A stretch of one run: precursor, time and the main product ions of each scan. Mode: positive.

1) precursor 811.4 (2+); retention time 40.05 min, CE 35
308.1 4
439.2 3
538.0 2
666.0 22
666.9 5
679.7 37
680.4 38
681.4 3
722.6 16
723.5 4
727.7 8
736.6 100
737.4 12
788.1 17
789.0 5
793.4 11
794.4 2
994.4 4
995.5 3
1065.4 9
1066.4 6
1164.4 18
1165.5 13
1166.5 4
1221.4 9
1222.5 8
1223.5 3

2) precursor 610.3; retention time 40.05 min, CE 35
174.2 2
195.1 16
224.1 3
236.3 9
365.2 14
366.2 5
368.2 10
369.1 3
397.2 100
398.3 23
434.1 3
436.1 12
437.3 2
448.2 96
449.2 22
577.2 25
578.3 8
591.2 2
592.2 2

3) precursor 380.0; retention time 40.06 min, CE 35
310.1 9
311.1 33
312.0 100

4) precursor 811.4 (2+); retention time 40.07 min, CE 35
308.2 4
538.0 2
666.1 21
666.9 4
671.0 3
680.0 67
680.9 14
722.3 8
723.0 15
727.7 5
728.5 3
736.6 100
737.4 12
780.4 2
788.1 18
788.9 4
793.1 6
793.9 6
994.4 5
995.5 4
1065.3 8
1066.3 6
1164.4 20
1165.5 14
1166.5 5
1221.5 9
1222.5 8
1223.5 3

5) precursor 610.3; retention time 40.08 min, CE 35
174.1 3
192.2 2
195.1 19
196.1 2
224.2 3
236.1 9
336.2 2
365.2 12
366.2 6
368.1 8
380.2 3
397.2 90
398.2 24
404.3 2
434.2 3
436.1 13
437.0 4
448.2 100
449.3 24
577.2 20
578.2 10
591.2 3
592.2 3

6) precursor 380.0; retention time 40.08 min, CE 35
310.1 10
311.2 40
312.0 100

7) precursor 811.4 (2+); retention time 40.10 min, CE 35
308.2 3
666.0 20
666.9 5
671.2 2
680.0 68
680.9 10
722.3 11
723.0 10
727.7 7
728.4 2
736.5 100
737.4 17
788.0 17
788.9 4
793.6 8
794.5 2
994.3 5
995.4 3
1065.4 9
1066.4 5
1164.4 21
1165.4 16
1166.4 5
1221.4 10
1222.4 8
1223.5 3
1359.5 2

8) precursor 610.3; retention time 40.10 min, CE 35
174.1 3
195.1 17
224.2 3
236.2 8
336.1 2
348.2 2
365.2 14
366.3 5
368.1 12
369.2 3
397.2 94
398.2 22
434.1 4
436.2 12
437.3 2
448.2 100
449.2 23
577.2 22
578.2 8
591.2 2
592.3 3

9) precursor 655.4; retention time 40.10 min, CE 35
321.6 49
389.5 37
393.1 62
396.1 65
406.7 19
410.4 37
485.9 40
486.6 23
540.3 39
557.4 74
568.4 68
581.4 37
588.3 56
595.7 24
607.3 33
619.3 68
621.3 100
623.7 35
625.1 26
637.4 35

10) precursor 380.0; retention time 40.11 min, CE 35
310.2 12
311.2 45
312.0 100

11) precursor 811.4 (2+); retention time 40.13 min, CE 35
308.3 3
456.2 2
538.2 2
666.0 19
666.8 4
680.0 64
680.9 8
722.3 9
723.0 11
727.6 7
728.6 2
736.6 100
737.4 10
788.1 15
788.8 4
793.2 10
793.9 3
994.3 4
995.5 3
1065.4 8
1066.5 6
1164.4 20
1165.5 15
1166.6 3
1221.5 8
1222.5 8
1223.6 3

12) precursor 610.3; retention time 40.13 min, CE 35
174.1 4
195.1 19
224.3 3
236.1 9
336.2 2
348.2 2
365.3 13
366.2 5
368.2 11
369.2 3
380.2 2
397.2 96
398.2 23
413.2 2
434.2 3
436.1 12
437.2 2
448.2 100
449.2 19
577.2 21
578.3 9
591.2 3
592.2 3

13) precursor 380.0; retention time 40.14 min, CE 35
310.0 8
311.1 28
312.0 100

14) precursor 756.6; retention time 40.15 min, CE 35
420.3 11
478.3 18
496.3 79
500.3 64
517.4 17
541.3 41
573.1 17
573.9 7
614.7 13
615.8 11
680.2 21
693.3 13
738.6 100

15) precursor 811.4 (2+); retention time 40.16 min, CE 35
308.3 4
456.2 3
658.0 3
665.8 18
666.5 21
680.0 100
680.9 23
714.4 3
722.6 27
723.5 5
727.3 5
728.0 10
736.2 71
737.0 96
788.1 27
789.0 6
793.1 10
794.0 9
994.4 8
995.4 4
1065.4 10
1066.4 8
1164.4 29
1165.5 22
1166.4 7
1221.5 13
1222.4 12
1223.5 4

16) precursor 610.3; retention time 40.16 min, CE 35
174.2 4
192.3 2
195.1 19
224.2 3
236.2 8
365.2 14
366.3 5
368.2 10
369.2 2
380.2 2
397.2 94
398.2 26
413.3 2
434.2 4
436.2 12
437.2 3
448.1 100
449.2 25
577.2 22
578.3 9
591.3 2
592.2 3

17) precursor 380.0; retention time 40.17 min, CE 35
310.0 10
311.0 32
312.0 100

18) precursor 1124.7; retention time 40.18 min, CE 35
864.4 4
949.5 3
994.7 4
995.5 7
1038.5 6
1065.7 32
1066.6 100
1067.6 7
1096.6 3
1105.7 5
1106.6 27
1107.7 2

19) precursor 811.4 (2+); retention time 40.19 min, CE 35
308.2 4
665.8 12
666.5 15
680.1 71
681.0 11
722.6 16
723.5 4
727.7 7
728.5 3
736.5 100
737.4 15
780.3 2
787.7 9
788.5 11
793.1 6
793.9 3
994.3 5
995.4 4
1065.4 10
1066.4 6
1164.5 20
1165.5 14
1166.4 4
1221.4 11
1222.4 8
1223.5 3

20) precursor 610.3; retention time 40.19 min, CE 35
174.1 4
192.1 3
195.2 20
196.1 2
224.1 3
236.2 9
336.2 2
365.3 14
366.3 6
368.2 12
397.2 100
398.2 23
404.3 2
413.3 2
434.2 3
436.2 15
437.2 3
448.2 100
449.2 24
577.2 24
578.2 9
591.3 3
592.2 2

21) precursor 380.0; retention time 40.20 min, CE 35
310.2 13
311.2 43
312.0 100

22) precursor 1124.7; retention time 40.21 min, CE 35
863.4 3
864.5 3
949.6 2
994.5 3
995.5 9
1037.6 2
1038.6 7
1062.6 2
1065.6 49
1066.6 100
1067.5 6
1096.6 4
1105.6 7
1106.6 30

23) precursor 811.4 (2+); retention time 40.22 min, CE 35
308.3 3
421.2 2
665.8 11
666.6 19
680.1 70
680.9 12
722.6 18
723.6 6
727.6 7
728.3 2
736.6 100
737.5 22
788.1 14
788.9 3
793.0 8
794.0 3
994.4 5
995.5 3
1065.4 9
1066.4 7
1067.3 2
1164.4 18
1165.4 16
1166.5 5
1221.5 8
1222.5 10
1223.5 4

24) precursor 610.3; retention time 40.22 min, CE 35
174.2 3
192.2 2
195.1 18
224.2 2
236.2 10
336.2 2
365.2 14
366.2 5
368.3 11
369.3 2
380.2 2
397.2 95
398.2 25
404.2 2
434.2 3
436.0 13
437.1 3
448.2 100
449.2 21
577.2 23
578.3 8
591.2 3
592.3 3

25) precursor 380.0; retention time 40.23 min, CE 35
310.0 9
311.0 32
311.9 100

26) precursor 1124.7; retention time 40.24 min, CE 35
863.4 3
864.5 3
899.5 2
949.6 2
994.6 4
995.6 9
1037.6 2
1038.7 6
1065.7 36
1066.6 100
1067.6 7
1096.5 4
1105.6 6
1106.6 27

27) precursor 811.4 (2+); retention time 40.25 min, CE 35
308.2 3
666.0 21
666.9 3
671.1 3
680.0 70
680.9 15
722.3 10
723.0 15
727.7 5
736.6 100
737.4 19
788.1 17
788.8 5
793.1 6
793.9 3
994.5 5
995.4 2
1065.3 10
1066.3 7
1164.5 18
1165.4 13
1166.5 5
1221.5 10
1222.4 8
1223.5 2

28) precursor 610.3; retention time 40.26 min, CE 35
174.2 4
192.2 2
195.2 19
224.2 3
236.1 9
336.2 3
348.2 2
365.2 15
366.2 5
368.2 11
369.3 2
380.2 2
397.2 98
398.3 24
413.3 3
434.1 3
436.1 11
437.2 3
448.2 100
449.2 23
577.2 23
578.2 9
591.3 2
592.2 3

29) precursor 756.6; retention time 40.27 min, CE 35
320.5 45
393.1 24
422.6 42
453.3 46
457.1 11
477.8 12
478.5 81
479.8 31
495.4 70
496.4 76
500.4 100
594.0 26
615.3 43
625.3 11
630.1 11
738.0 50

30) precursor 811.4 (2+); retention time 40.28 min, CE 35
308.2 3
439.1 4
665.7 10
666.4 13
680.0 69
680.9 13
722.5 15
723.3 3
727.6 5
728.5 4
736.5 100
737.4 12
787.7 9
788.4 13
793.1 9
794.0 5
994.3 5
995.5 2
1065.4 9
1066.5 5
1164.4 19
1165.5 14
1166.5 4
1221.4 9
1222.5 8
1223.5 2

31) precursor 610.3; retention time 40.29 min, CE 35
174.1 3
192.2 3
195.1 19
224.2 2
236.1 9
336.3 2
348.3 2
365.2 15
366.2 6
368.2 10
397.2 94
398.2 25
404.3 2
413.3 2
434.2 3
436.2 11
437.2 3
448.2 100
449.3 24
577.2 24
578.2 10
591.2 3
592.3 3

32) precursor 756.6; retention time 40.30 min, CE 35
317.0 4
324.3 9
337.1 3
366.0 10
402.5 5
405.8 7
453.4 4
478.2 33
496.2 25
500.4 100
573.5 7
600.7 4
615.4 31
640.1 8
642.2 15
658.1 7
678.5 8
691.6 13
728.3 10
738.2 15

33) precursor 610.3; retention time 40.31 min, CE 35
174.2 4
192.3 2
195.2 18
224.2 4
236.2 9
348.2 2
365.2 15
366.2 4
368.1 12
369.3 2
397.2 100
398.2 25
404.3 3
434.2 3
436.2 13
448.2 97
449.2 23
577.2 25
578.3 8
591.3 3
592.2 3

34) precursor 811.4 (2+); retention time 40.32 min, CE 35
308.2 3
439.2 3
666.1 21
666.9 4
680.1 64
680.9 14
722.3 9
723.0 12
727.7 7
736.6 100
737.4 16
788.1 15
788.9 3
792.7 3
793.3 4
793.9 5
994.4 5
995.4 3
1065.4 8
1066.4 6
1164.4 20
1165.5 14
1166.5 4
1221.4 9
1222.5 8
1223.6 2

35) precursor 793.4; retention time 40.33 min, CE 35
299.3 18
306.5 31
366.2 16
398.2 16
434.3 12
537.7 29
550.2 26
581.4 48
583.2 29
597.7 21
615.4 100
616.9 46
689.9 51
695.4 18
739.5 12
754.2 18
757.6 19
777.4 15

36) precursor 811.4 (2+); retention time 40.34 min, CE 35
308.2 3
439.1 3
666.0 22
666.9 3
671.3 4
679.7 32
680.4 45
681.4 4
722.6 16
723.6 5
727.5 5
728.4 3
736.6 100
737.4 21
787.8 11
788.6 11
793.2 7
793.8 4
994.3 4
995.4 2
1065.3 7
1066.3 7
1164.5 19
1165.4 13
1166.5 5
1221.4 8
1222.5 8
1223.5 3

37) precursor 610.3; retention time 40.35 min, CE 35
174.2 4
192.2 3
195.1 20
196.3 2
224.2 5
236.1 10
336.2 3
337.3 3
348.2 2
365.3 13
366.3 6
368.1 11
369.2 4
380.3 2
397.2 100
398.3 24
413.2 2
434.2 3
436.1 14
437.2 3
448.2 100
449.2 25
577.2 22
578.2 9
592.3 3

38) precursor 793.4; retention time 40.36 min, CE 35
425.5 26
429.1 26
439.5 25
544.5 62
573.4 33
589.6 17
593.5 41
599.7 15
615.5 17
616.7 100
617.4 28
625.2 18
681.3 33
738.8 17
756.3 20
773.6 45
775.1 20

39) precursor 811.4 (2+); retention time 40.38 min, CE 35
308.2 3
439.2 5
665.7 12
666.4 20
671.5 5
680.1 84
680.9 12
722.6 24
723.5 7
727.6 7
728.4 6
736.3 58
737.0 100
787.7 9
788.5 14
793.1 6
794.0 5
994.4 6
995.5 3
1065.4 9
1066.4 8
1136.5 3
1164.5 24
1165.5 24
1166.6 7
1221.5 14
1222.5 11
1223.4 5

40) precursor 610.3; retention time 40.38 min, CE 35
174.2 3
195.1 18
224.2 2
236.2 8
336.3 2
348.2 2
365.2 12
366.2 5
368.2 12
369.2 4
397.2 97
398.2 26
413.3 2
434.2 2
436.1 13
437.1 2
448.2 100
449.1 28
577.2 20
578.2 10
591.2 3
592.3 3

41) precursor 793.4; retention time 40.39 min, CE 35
362.3 55
368.0 74
373.1 40
375.9 26
393.5 41
435.5 67
438.8 36
449.5 96
473.5 48
496.2 48
499.3 31
532.4 26
617.3 97
619.2 21
677.7 22
699.3 100
721.4 29
749.3 67
756.9 45
758.0 16

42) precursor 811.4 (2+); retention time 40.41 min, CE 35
308.2 3
439.1 2
658.1 2
666.0 23
666.9 3
679.8 40
680.5 39
722.3 9
723.0 11
727.6 5
728.5 3
736.6 100
737.5 16
788.1 16
788.9 3
793.1 8
793.9 5
994.4 5
995.6 3
1065.4 9
1066.4 5
1067.4 2
1164.4 20
1165.5 13
1166.4 4
1221.4 9
1222.4 8
1223.5 3

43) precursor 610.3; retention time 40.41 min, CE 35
174.1 3
192.2 3
195.1 18
224.2 3
236.1 9
333.2 3
336.0 3
348.2 2
365.2 13
366.3 5
368.1 13
397.2 92
398.3 24
434.1 2
436.1 13
437.2 3
448.2 100
449.3 21
577.2 22
578.3 9
591.2 2
592.2 3

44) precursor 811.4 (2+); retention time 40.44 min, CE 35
308.2 3
439.1 3
657.6 2
666.1 26
667.0 2
680.1 74
681.0 12
722.6 18
723.4 3
727.4 3
728.2 4
736.5 100
737.4 19
780.3 2
788.1 17
788.9 5
793.1 8
793.9 4
994.4 4
995.4 3
1065.4 10
1066.4 7
1164.4 18
1165.5 17
1166.5 4
1221.5 11
1222.4 8
1223.5 3

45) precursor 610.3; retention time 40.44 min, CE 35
174.2 4
192.1 2
195.1 17
224.2 3
236.1 9
336.2 2
348.3 2
365.2 13
366.2 5
368.2 11
397.2 91
398.3 24
434.2 2
436.1 13
437.2 3
448.2 100
449.3 21
577.2 21
578.3 8
591.2 2
592.2 2

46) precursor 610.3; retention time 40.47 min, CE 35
174.1 3
192.2 2
195.1 18
224.3 3
236.3 9
336.3 3
365.3 13
366.2 6
368.2 11
369.3 2
380.2 2
397.2 100
398.2 25
434.2 3
436.1 12
437.2 2
448.2 99
449.2 22
577.2 22
578.3 8
591.2 2
592.2 3

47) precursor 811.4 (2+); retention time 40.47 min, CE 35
308.3 3
439.1 3
666.1 23
666.9 7
680.1 73
680.9 11
681.5 3
722.6 19
723.5 4
727.6 4
728.4 3
736.6 100
737.4 23
788.1 14
789.0 6
792.7 3
793.6 7
994.4 5
995.5 4
1065.4 6
1066.4 8
1067.5 3
1164.4 17
1165.5 16
1166.5 6
1221.5 10
1222.5 9
1223.5 3

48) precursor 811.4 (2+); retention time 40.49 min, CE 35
308.3 3
538.3 2
657.5 2
665.7 11
666.5 17
680.0 62
680.9 16
714.5 2
722.6 16
723.4 5
727.6 6
728.4 5
736.6 100
737.4 21
787.7 5
788.4 12
793.1 6
794.0 4
994.4 5
995.5 3
1065.4 8
1066.5 5
1164.4 16
1165.5 16
1166.6 5
1221.4 9
1222.4 9
1223.4 3

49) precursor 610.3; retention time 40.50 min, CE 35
174.1 3
192.3 2
195.1 18
224.2 4
236.2 10
336.1 2
348.2 3
365.2 13
366.2 5
368.1 12
369.2 2
380.2 3
397.2 95
398.2 23
434.2 3
436.1 14
437.1 3
448.2 100
449.2 21
577.2 23
578.2 7
591.2 3
592.2 2

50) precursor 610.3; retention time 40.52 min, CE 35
174.1 3
195.1 18
224.2 2
236.1 9
336.2 2
348.3 2
365.2 13
366.3 5
368.1 13
369.2 3
397.2 100
398.2 21
404.1 2
434.1 3
436.2 13
437.3 2
448.2 95
449.3 22
577.2 25
578.2 8
592.3 3

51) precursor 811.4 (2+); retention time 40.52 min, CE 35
308.3 6
421.2 3
439.2 5
665.8 23
666.5 24
671.7 3
679.7 52
680.5 67
722.5 30
723.5 5
727.6 9
728.3 5
736.3 83
736.9 100
787.7 12
788.5 16
793.1 12
793.9 5
994.3 7
995.4 4
1065.4 15
1066.4 9
1164.5 31
1165.4 25
1166.4 6
1221.5 18
1222.5 12
1223.5 4

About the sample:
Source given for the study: Spinacia oleracea
Mass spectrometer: LTQ-FT (Thermo Fisher Scientific)
Sample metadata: organism: Spinacia oleracea; tissue: leaf; cultivar: Kurohaminstarland; treatment: UV cut film
Accession: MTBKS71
